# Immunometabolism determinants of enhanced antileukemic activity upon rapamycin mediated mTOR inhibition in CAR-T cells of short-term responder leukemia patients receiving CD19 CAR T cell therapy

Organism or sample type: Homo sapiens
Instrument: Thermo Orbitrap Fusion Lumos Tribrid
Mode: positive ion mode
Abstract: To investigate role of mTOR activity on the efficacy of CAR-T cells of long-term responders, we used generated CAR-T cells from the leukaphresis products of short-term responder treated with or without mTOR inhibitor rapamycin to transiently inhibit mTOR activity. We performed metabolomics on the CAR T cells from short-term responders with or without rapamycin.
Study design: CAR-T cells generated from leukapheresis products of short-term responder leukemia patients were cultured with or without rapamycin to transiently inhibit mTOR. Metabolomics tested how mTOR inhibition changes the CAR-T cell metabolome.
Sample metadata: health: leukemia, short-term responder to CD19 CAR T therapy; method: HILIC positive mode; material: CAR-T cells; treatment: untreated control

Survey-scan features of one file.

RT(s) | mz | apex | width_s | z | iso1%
686 | 130.1591 | 3.7e5 | 10 | - | -
686 | 321.0468 | 2.3e5 | 4 | - | -
686 | 213.0280 | 1.4e5 | 6 | - | -
687 | 118.1227 | 1.5e6 | 5 | - | -
687 | 146.9804 | 1.3e6 | 3 | - | -
687 | 125.1073 | 6.5e5 | 4 | - | -
687 | 124.0869 | 5.1e5 | 18 | - | -
688 | 83.0604 | 1.3e6 | 18 | - | -
688 | 74.0964 | 1.4e6 | 33 | - | -
688 | 122.0964 | 1.9e5 | 225 | - | -
689 | 118.1227 | 1.4e6 | 3 | - | -
689 | 146.9804 | 1.3e6 | 3 | - | -
689 | 125.1073 | 6.5e5 | 7 | - | -
692 | 104.0706 | 2.4e5 | 4 | - | -
692 | 162.9070 | 1.9e5 | 44 | - | -
692 | 118.1227 | 1.5e6 | 6 | - | -
692 | 106.0863 | 5.9e5 | 6 | - | -
692 | 129.0659 | 2.7e5 | 5 | - | -
693 | 164.0294 | 1.9e5 | 10 | - | -
693 | 104.0706 | 6.1e5 | 4 | - | -
693 | 160.1332 | 3.0e5 | 5 | - | -
693 | 86.0601 | 1.9e5 | 4 | - | -
693 | 87.0441 | 1.8e5 | 6 | - | -
694 | 140.0019 | 1.5e6 | 34 | - | -
695 | 134.0188 | 5.2e5 | 4 | - | -
695 | 216.0219 | 1.9e5 | 4 | - | -
695 | 74.0964 | 1.4e6 | 6 | - | -
695 | 146.9804 | 1.3e6 | 5 | - | -
695 | 72.0444 | 1.3e5 | 5 | - | -
696 | 247.0578 | 9.3e5 | 4 | 1 | 7
696 | 269.0398 | 6.7e5 | 4 | 1 | 7
696 | 291.0219 | 6.2e5 | 4 | 1 | 8
696 | 98.9842 | 1.6e5 | 5 | - | -
696 | 117.0659 | 1.5e5 | 10 | - | -
697 | 369.0758 | 1.2e6 | 4 | 1 | 10
697 | 391.0580 | 9.0e5 | 4 | 1 | 11
697 | 118.0863 | 7.4e5 | 5 | 1 | 8
697 | 120.0031 | 4.3e5 | 2 | - | -
697 | 120.0655 | 2.1e5 | 11 | - | -
697 | 100.0757 | 1.6e5 | 6 | - | -
697 | 101.0597 | 1.5e5 | 5 | - | -
698 | 148.0427 | 4.3e5 | 4 | - | -
698 | 413.0400 | 2.1e5 | 4 | - | -
699 | 74.0964 | 1.5e6 | 6 | - | -
699 | 146.1176 | 8.5e5 | 2 | 1 | 11
699 | 102.1277 | 7.1e5 | 21 | - | -
699 | 106.0862 | 6.3e5 | 9 | - | -
699 | 158.1540 | 1.3e5 | 138 | - | -
699 | 83.0604 | 1.3e6 | 6 | - | -
699 | 86.0964 | 2.5e5 | 16 | - | -
699 | 97.0760 | 2.2e5 | 12 | - | -
699 | 284.0095 | 1.5e5 | 7 | - | -
700 | 120.0032 | 8.2e5 | 4 | - | -
700 | 130.1590 | 3.8e5 | 19 | - | -
700 | 202.0063 | 1.7e5 | 6 | - | -
701 | 146.1176 | 1.5e6 | 4 | 1 | 6
701 | 164.9300 | 3.4e5 | 41 | - | -
702 | 146.9804 | 1.3e6 | 8 | - | -
702 | 255.1010 | 5.2e5 | 5 | 1 | 9
702 | 124.0869 | 5.0e5 | 15 | - | -
702 | 277.0830 | 2.9e5 | 5 | - | -
702 | 139.9879 | 2.6e5 | 15 | - | -
702 | 125.1073 | 6.6e5 | 12 | - | -
702 | 274.0923 | 1.5e5 | 3 | - | -
702 | 314.0850 | 1.2e5 | 4 | - | -
703 | 303.0682 | 5.6e5 | 4 | 1 | 9
703 | 325.0500 | 3.2e5 | 4 | - | -
703 | 347.0318 | 2.0e5 | 4 | - | -
704 | 118.1227 | 1.4e6 | 12 | - | -
704 | 139.1230 | 2.0e5 | 108 | - | -
705 | 142.9481 | 4.8e5 | 29 | - | -
706 | 258.9802 | 2.6e5 | 39 | - | -
707 | 236.9983 | 5.4e5 | 33 | - | -
707 | 147.0763 | 2.3e5 | 2 | - | -
708 | 74.0964 | 1.4e6 | 5 | - | -
708 | 84.0443 | 1.4e5 | 5 | - | -
708 | 102.1277 | 7.2e5 | 9 | - | -
709 | 338.0509 | 2.7e5 | 4 | - | -
709 | 365.0695 | 1.6e5 | 5 | - | -
709 | 374.0508 | 1.6e5 | 5 | - | -
709 | 378.0593 | 1.4e5 | 5 | - | -
709 | 362.0951 | 5.1e5 | 5 | - | -
709 | 286.0702 | 1.2e5 | 3 | - | -
710 | 184.0734 | 5.9e5 | 4 | - | -
710 | 356.0782 | 5.1e5 | 5 | 1 | 11
710 | 226.0841 | 5.1e5 | 5 | 1 | 11
710 | 277.0837 | 4.1e5 | 4 | 2 | 17
710 | 259.1071 | 2.9e5 | 5 | - | -
710 | 126.1365 | 2.7e5 | 20 | - | -
710 | 405.6350 | 2.1e5 | 2 | - | -
710 | 468.6228 | 2.1e5 | 4 | - | -
710 | 537.6964 | 1.8e5 | 2 | - | -
710 | 248.0661 | 1.7e5 | 4 | - | -
710 | 489.6601 | 1.5e5 | 3 | - | -
710 | 595.1535 | 1.4e5 | 4 | - | -
710 | 449.0513 | 1.2e5 | 4 | - | -
711 | 448.1430 | 1.4e6 | 4 | 1 | 18
711 | 81.0447 | 5.0e5 | 5 | - | -
711 | 400.0508 | 3.4e5 | 6 | - | -
711 | 408.6436 | 3.0e5 | 4 | 2 | 30
711 | 124.9998 | 2.4e5 | 4 | - | -
711 | 492.6689 | 2.3e5 | 3 | 2 | 64
711 | 380.0173 | 1.6e5 | 6 | - | -
711 | 494.1008 | 1.6e5 | 6 | - | -
711 | 86.0964 | 2.7e5 | 7 | - | -
711 | 460.0989 | 1.5e5 | 4 | - | -
711 | 221.5668 | 1.3e5 | 5 | - | -
711 | 361.1092 | 1.2e5 | 4 | - | -
712 | 169.0584 | 1.0e6 | 8 | - | -
712 | 442.1263 | 2.4e5 | 5 | - | -
712 | 101.0710 | 2.2e5 | 9 | - | -
712 | 74.0964 | 1.4e6 | 4 | - | -
712 | 245.0446 | 1.8e5 | 7 | - | -
712 | 331.0926 | 1.8e5 | 5 | - | -
713 | 267.0265 | 2.3e5 | 8 | - | -
713 | 337.1094 | 1.7e5 | 4 | - | -
713 | 151.0479 | 1.2e5 | 7 | - | -
714 | 359.0914 | 3.6e5 | 5 | - | -
714 | 226.0501 | 1.6e5 | 7 | - | -
714 | 353.0745 | 1.5e5 | 5 | - | -
714 | 166.0532 | 1.4e5 | 11 | - | -
715 | 310.9994 | 1.7e5 | 5 | - | -
716 | 146.9804 | 1.2e6 | 3 | - | -
716 | 106.0863 | 6.8e5 | 15 | - | -
716 | 106.0499 | 4.3e5 | 4 | - | -
716 | 122.0812 | 3.2e5 | 30 | - | -
716 | 279.0388 | 1.9e5 | 5 | - | -
717 | 383.1159 | 5.5e5 | 2 | - | -
717 | 124.0869 | 4.9e5 | 11 | - | -
717 | 150.0138 | 2.5e5 | 7 | - | -
717 | 263.0613 | 1.3e5 | 4 | - | -
717 | 162.9070 | 1.2e5 | 8 | - | -
718 | 255.1010 | 6.0e5 | 5 | 1 | 8
718 | 277.0829 | 3.1e5 | 5 | - | -
719 | 87.0552 | 2.1e5 | 2 | - | -
719 | 104.9923 | 1.2e6 | 9 | - | -
719 | 125.1073 | 6.1e5 | 5 | - | -
719 | 296.9837 | 1.4e5 | 12 | - | -
720 | 177.0248 | 1.2e6 | 11 | 1 | 4
720 | 231.0290 | 1.7e5 | 11 | - | -
720 | 331.0601 | 1.6e5 | 4 | - | -
721 | 81.0447 | 4.8e5 | 10 | - | -
721 | 87.0553 | 3.4e5 | 3 | - | -
722 | 116.0342 | 1.7e5 | 8 | - | -
722 | 198.0527 | 8.0e5 | 4 | - | -
722 | 195.0030 | 5.5e5 | 4 | - | -
722 | 453.1007 | 3.8e5 | 4 | - | -
722 | 431.1189 | 3.4e5 | 4 | - | -
722 | 475.0825 | 3.2e5 | 4 | - | -
722 | 314.0314 | 2.6e5 | 4 | - | -
722 | 414.0625 | 2.0e5 | 5 | - | -
722 | 365.1052 | 2.0e5 | 7 | - | -
722 | 497.0645 | 1.8e5 | 4 | - | -
722 | 386.0633 | 1.6e5 | 5 | - | -
722 | 98.9842 | 1.5e5 | 4 | - | -
722 | 379.9857 | 1.4e5 | 5 | - | -
722 | 276.0010 | 1.3e5 | 4 | - | -
723 | 74.0964 | 1.4e6 | 72 | - | -
723 | 81.0447 | 4.3e5 | 2 | - | -
724 | 159.0764 | 1.4e5 | 6 | - | -
724 | 176.1031 | 3.0e5 | 5 | - | -
724 | 198.0850 | 2.1e5 | 5 | - | -
725 | 118.1227 | 1.4e6 | 30 | - | -
725 | 83.0604 | 1.3e6 | 9 | - | -
725 | 102.1277 | 7.3e5 | 7 | - | -
725 | 125.1074 | 6.6e5 | 4 | - | -
725 | 130.1591 | 3.7e5 | 9 | - | -
725 | 81.0447 | 4.5e5 | 3 | - | -
725 | 253.0108 | 1.7e5 | 11 | - | -
727 | 486.1683 | 3.0e5 | 5 | - | -
727 | 508.1502 | 1.7e5 | 4 | 1 | 20
727 | 125.1073 | 6.4e5 | 2 | - | -
728 | 104.9923 | 1.1e6 | 3 | - | -
728 | 81.0447 | 4.2e5 | 5 | - | -
728 | 106.0863 | 7.4e5 | 9 | - | -
728 | 180.9785 | 6.2e5 | 82 | - | -
728 | 164.9300 | 2.2e5 | 10 | - | -
728 | 198.9512 | 1.8e5 | 29 | - | -
729 | 214.9692 | 2.5e5 | 6 | - | -
729 | 216.0278 | 1.4e5 | 29 | - | -
729 | 199.9989 | 1.3e5 | 53 | - | -
729 | 104.9923 | 1.1e6 | 2 | - | -
729 | 236.9983 | 6.1e5 | 21 | - | -
729 | 122.0812 | 3.8e5 | 13 | - | -
729 | 130.1590 | 3.7e5 | 5 | - | -
729 | 280.9543 | 2.6e5 | 30 | - | -
729 | 222.0051 | 1.7e5 | 31 | - | -
729 | 258.9802 | 1.4e5 | 10 | - | -
729 | 241.0234 | 1.4e5 | 20 | - | -
732 | 414.0162 | 1.5e5 | 8 | - | -
732 | 252.0198 | 3.7e5 | 80 | - | -
732 | 717.1144 | 2.0e5 | 5 | 1 | 26
732 | 468.0201 | 1.7e5 | 9 | - | -
732 | 446.0381 | 1.6e5 | 8 | - | -
733 | 392.0342 | 1.5e6 | 9 | 1 | 13
733 | 427.0437 | 2.8e5 | 8 | 1 | 16
733 | 695.1323 | 2.4e5 | 6 | 1 | 28
733 | 403.9900 | 2.1e5 | 8 | - | -
733 | 195.0030 | 1.2e5 | 9 | - | -
734 | 125.1073 | 6.6e5 | 9 | 1 | 10
734 | 216.9849 | 3.9e5 | 9 | - | -
734 | 542.0657 | 1.8e5 | 6 | - | -
734 | 124.0869 | 4.6e5 | 7 | - | -
734 | 81.0447 | 4.1e5 | 6 | 1 | 7
734 | 173.0210 | 3.4e5 | 9 | - | -
735 | 98.9842 | 2.8e5 | 9 | - | -
735 | 154.0050 | 1.4e5 | 35 | - | -
735 | 165.0509 | 5.4e5 | 61 | - | -
735 | 333.0864 | 1.4e5 | 10 | - | -
736 | 139.9879 | 7.8e5 | 32 | - | -
736 | 122.0812 | 4.3e5 | 7 | - | -
736 | 130.1590 | 3.5e5 | 4 | - | -
736 | 97.0282 | 1.4e5 | 2 | - | -
737 | 83.0604 | 1.3e6 | 5 | - | -
737 | 141.9834 | 2.9e5 | 35 | - | -
737 | 126.1365 | 2.4e5 | 122 | - | -
737 | 202.0001 | 2.2e5 | 33 | - | -
737 | 97.9913 | 1.8e5 | 34 | - | -
738 | 106.0863 | 8.0e5 | 7 | - | -
738 | 141.0053 | 1.3e5 | 22 | - | -
738 | 200.0230 | 7.1e5 | 45 | - | -
738 | 158.0125 | 5.9e5 | 51 | - | -
738 | 98.9752 | 1.4e5 | 25 | - | -
739 | 347.0251 | 8.8e5 | 7 | 1 | 11
739 | 125.1073 | 6.6e5 | 8 | - | -
739 | 369.0068 | 5.7e5 | 6 | - | -
739 | 124.0870 | 4.5e5 | 3 | - | -
739 | 228.0198 | 2.5e5 | 71 | - | -
739 | 175.0013 | 2.4e5 | 31 | - | -
739 | 294.0059 | 1.5e5 | 16 | - | -
739 | 202.9942 | 2.8e5 | 32 | - | -
739 | 210.9931 | 1.7e5 | 35 | - | -
739 | 206.0594 | 1.4e5 | 5 | - | -
740 | 157.9746 | 7.7e5 | 32 | - | -
740 | 159.9700 | 3.1e5 | 33 | - | -
740 | 330.9571 | 2.3e5 | 21 | - | -
740 | 364.0653 | 2.1e5 | 9 | - | -
740 | 182.0318 | 1.9e5 | 33 | - | -
740 | 154.9774 | 1.3e5 | 25 | - | -
741 | 289.9808 | 6.1e5 | 20 | - | -
741 | 81.0447 | 4.2e5 | 3 | - | -
741 | 255.0646 | 2.3e5 | 4 | - | -
741 | 291.9762 | 2.3e5 | 21 | - | -
741 | 83.0604 | 1.2e6 | 6 | - | -
742 | 268.0106 | 1.8e5 | 2 | - | -
742 | 227.0341 | 5.9e5 | 3 | - | -
742 | 355.0425 | 4.6e5 | 2 | - | -
742 | 122.0812 | 4.3e5 | 6 | - | -
742 | 85.0476 | 3.8e5 | 3 | - | -
742 | 472.0962 | 2.7e5 | 4 | - | -
742 | 396.0071 | 2.4e5 | 3 | - | -
742 | 80.0494 | 2.2e5 | 2 | - | -
742 | 170.0924 | 1.6e5 | 3 | - | -
742 | 417.9890 | 1.5e5 | 3 | - | -
742 | 246.0286 | 1.5e5 | 3 | - | -
742 | 290.1348 | 1.3e5 | 3 | - | -
743 | 333.0606 | 1.5e6 | 2 | 1 | 14
743 | 351.0333 | 1.2e6 | 3 | 1 | 11
743 | 373.0151 | 7.5e5 | 3 | - | -
743 | 371.0362 | 7.2e5 | 4 | 1 | 11
743 | 311.9834 | 3.5e5 | 3 | - | -
743 | 264.0014 | 3.1e5 | 3 | - | -
743 | 258.1101 | 2.8e5 | 4 | - | -
743 | 317.0832 | 2.6e5 | 2 | - | -
743 | 375.0105 | 2.6e5 | 3 | - | -
743 | 453.0195 | 1.6e5 | 2 | - | -
743 | 215.0163 | 1.5e5 | 2 | - | -
743 | 431.0375 | 6.0e5 | 2 | - | -
743 | 290.0015 | 5.3e5 | 3 | - | -
743 | 80.0495 | 4.7e5 | 3 | - | -
743 | 352.0551 | 4.1e5 | 3 | - | -
743 | 85.0284 | 3.2e5 | 4 | - | -
743 | 496.1077 | 2.9e5 | 4 | - | -
743 | 79.0416 | 2.3e5 | 5 | - | -
743 | 295.1138 | 2.2e5 | 3 | - | -
743 | 382.8655 | 1.3e5 | 2 | - | -
743 | 409.9603 | 1.2e5 | 3 | - | -
744 | 137.0458 | 5.5e5 | 6 | - | -
744 | 149.0574 | 4.3e5 | 5 | - | -
744 | 194.1176 | 4.0e5 | 173 | - | -
744 | 283.9844 | 3.3e5 | 4 | - | -
744 | 131.0338 | 3.3e5 | 4 | - | -
744 | 278.9099 | 1.9e5 | 2 | - | -
744 | 149.0607 | 1.7e5 | 5 | - | -
744 | 305.9666 | 1.6e5 | 5 | - | -
745 | 349.0543 | 9.8e5 | 7 | 1 | 13
745 | 381.9611 | 5.5e5 | 4 | - | -
745 | 152.0318 | 2.5e5 | 6 | - | -
745 | 301.9573 | 2.1e5 | 5 | - | -
745 | 179.0486 | 1.7e5 | 5 | - | -
745 | 242.0773 | 1.7e5 | 3 | - | -
745 | 387.9779 | 1.4e5 | 3 | - | -
745 | 403.9432 | 1.4e5 | 3 | - | -
745 | 233.0591 | 1.3e5 | 5 | - | -
745 | 323.9391 | 1.3e5 | 3 | - | -
745 | 479.9379 | 3.4e5 | 4 | - | -
746 | 428.0174 | 6.3e5 | 4 | 1 | 13
746 | 330.0406 | 3.9e5 | 4 | - | -
746 | 129.1023 | 2.1e5 | 12 | - | -
746 | 399.9339 | 1.8e5 | 4 | - | -
746 | 162.0761 | 1.4e5 | 9 | - | -
746 | 118.1227 | 1.1e6 | 26 | - | -
746 | 563.9131 | 4.2e5 | 5 | 1 | 12
746 | 81.0447 | 3.8e5 | 6 | - | -
746 | 465.9364 | 3.2e5 | 4 | - | -
746 | 585.8959 | 1.3e5 | 3 | - | -
747 | 120.9661 | 3.5e5 | 2 | - | -
749 | 146.9804 | 1.2e6 | 33 | 1 | 5
749 | 336.8942 | 9.1e5 | 11 | - | -
749 | 514.8370 | 1.8e5 | 7 | - | -
749 | 353.9208 | 1.4e5 | 12 | - | -
749 | 647.4583 | 1.4e5 | 16 | 1 | 50
749 | 598.8403 | 1.4e5 | 9 | - | -
749 | 196.9611 | 1.2e6 | 6 | - | -
749 | 433.8869 | 2.8e5 | 7 | - | -
749 | 518.8738 | 1.7e5 | 9 | - | -
750 | 120.9661 | 6.6e5 | 6 | - | -
750 | 116.0107 | 1.8e5 | 8 | - | -
750 | 278.8758 | 1.3e5 | 8 | - | -
751 | 102.1277 | 6.6e5 | 21 | - | -
751 | 414.8843 | 3.6e5 | 18 | - | -
751 | 420.8975 | 2.6e5 | 10 | - | -
751 | 218.9432 | 2.2e5 | 10 | - | -
751 | 83.0604 | 1.1e6 | 5 | - | -
751 | 448.8344 | 4.0e5 | 15 | - | -
751 | 350.8576 | 2.9e5 | 22 | - | -
752 | 528.8383 | 2.7e5 | 15 | - | -
752 | 522.8452 | 2.3e5 | 14 | - | -
752 | 462.9441 | 1.5e5 | 13 | - | -
752 | 378.9409 | 1.5e5 | 9 | - | -
752 | 430.8617 | 1.3e6 | 19 | - | -
752 | 146.9804 | 1.3e6 | 8 | - | -
752 | 391.8843 | 2.4e5 | 20 | - | -
752 | 219.0977 | 1.2e5 | 4 | - | -
753 | 293.0982 | 6.1e5 | 5 | 1 | 12
753 | 460.8243 | 3.8e5 | 15 | - | -
753 | 124.0869 | 3.6e5 | 5 | - | -
753 | 188.1758 | 3.3e5 | 10 | 1 | 12
753 | 240.9251 | 2.6e5 | 24 | - | -
753 | 450.8301 | 1.6e5 | 15 | - | -
753 | 355.0114 | 1.3e5 | 4 | - | -
753 | 364.9672 | 2.7e5 | 14 | 1 | 18
753 | 414.0018 | 1.7e5 | 6 | - | -
754 | 358.8761 | 4.3e5 | 21 | - | -
754 | 156.0268 | 2.2e5 | 7 | - | -
754 | 295.9030 | 1.6e5 | 27 | - | -
754 | 442.8793 | 1.2e5 | 18 | - | -
755 | 306.0756 | 2.9e5 | 5 | - | -
755 | 88.0393 | 2.2e5 | 8 | - | -
755 | 338.9017 | 1.6e5 | 18 | - | -
755 | 293.9076 | 4.1e5 | 27 | - | -
755 | 386.9492 | 2.8e5 | 16 | - | -
755 | 470.8162 | 1.5e5 | 18 | - | -
755 | 260.0530 | 1.5e5 | 4 | - | -
755 | 215.0163 | 1.3e5 | 17 | - | -
756 | 142.9481 | 9.7e5 | 27 | - | -
756 | 83.0604 | 1.2e6 | 12 | - | -
757 | 332.8849 | 6.2e5 | 26 | - | -
757 | 350.8955 | 1.6e5 | 26 | - | -
757 | 422.9050 | 1.5e5 | 17 | - | -
758 | 324.0592 | 1.1e6 | 6 | 1 | 10
758 | 324.9282 | 5.2e5 | 22 | - | -
758 | 124.0869 | 4.1e5 | 8 | - | -
758 | 346.0411 | 3.0e5 | 6 | - | -
758 | 112.0506 | 3.0e5 | 6 | - | -
758 | 227.1141 | 2.3e5 | 5 | - | -
758 | 373.9113 | 2.1e5 | 25 | - | -
758 | 81.0447 | 3.8e5 | 9 | - | -
759 | 98.9842 | 5.7e5 | 6 | - | -
759 | 386.0472 | 4.6e5 | 6 | 1 | 12
759 | 452.8436 | 3.1e5 | 23 | - | -
759 | 380.8580 | 2.0e5 | 16 | - | -
760 | 130.1590 | 3.2e5 | 5 | 1 | 12
760 | 152.0567 | 2.7e5 | 7 | - | -
760 | 243.0266 | 1.6e5 | 15 | - | -
760 | 346.9307 | 1.4e5 | 25 | - | -
760 | 346.9100 | 1.5e5 | 15 | - | -
761 | 81.0447 | 3.7e5 | 4 | - | -
761 | 664.1159 | 2.9e5 | 5 | 1 | 24
762 | 387.9573 | 1.7e5 | 40 | - | -
762 | 582.0607 | 6.3e5 | 5 | 1 | 18
762 | 276.1191 | 2.6e5 | 4 | - | -
763 | 236.9571 | 4.1e5 | 62 | - | -
764 | 262.9070 | 3.8e5 | 20 | - | -
764 | 354.8668 | 3.2e5 | 20 | - | -
765 | 106.0863 | 6.4e5 | 20 | 1 | 6
765 | 125.1073 | 6.2e5 | 27 | - | -
765 | 124.0869 | 3.9e5 | 5 | - | -
765 | 81.0447 | 3.6e5 | 5 | - | -
766 | 608.0889 | 1.3e6 | 4 | 1 | 21
766 | 335.0740 | 9.3e5 | 4 | 1 | 9
766 | 630.0706 | 4.4e5 | 5 | 1 | 21
766 | 138.0550 | 3.5e5 | 4 | - | -
766 | 186.0762 | 2.9e5 | 4 | - | -
766 | 357.0557 | 2.0e5 | 4 | - | -
766 | 706.0649 | 1.7e5 | 4 | - | -
766 | 489.1144 | 1.7e5 | 4 | - | -
766 | 204.0867 | 4.1e5 | 4 | - | -
766 | 127.0978 | 3.8e5 | 2 | - | -
766 | 426.9915 | 3.3e5 | 4 | - | -
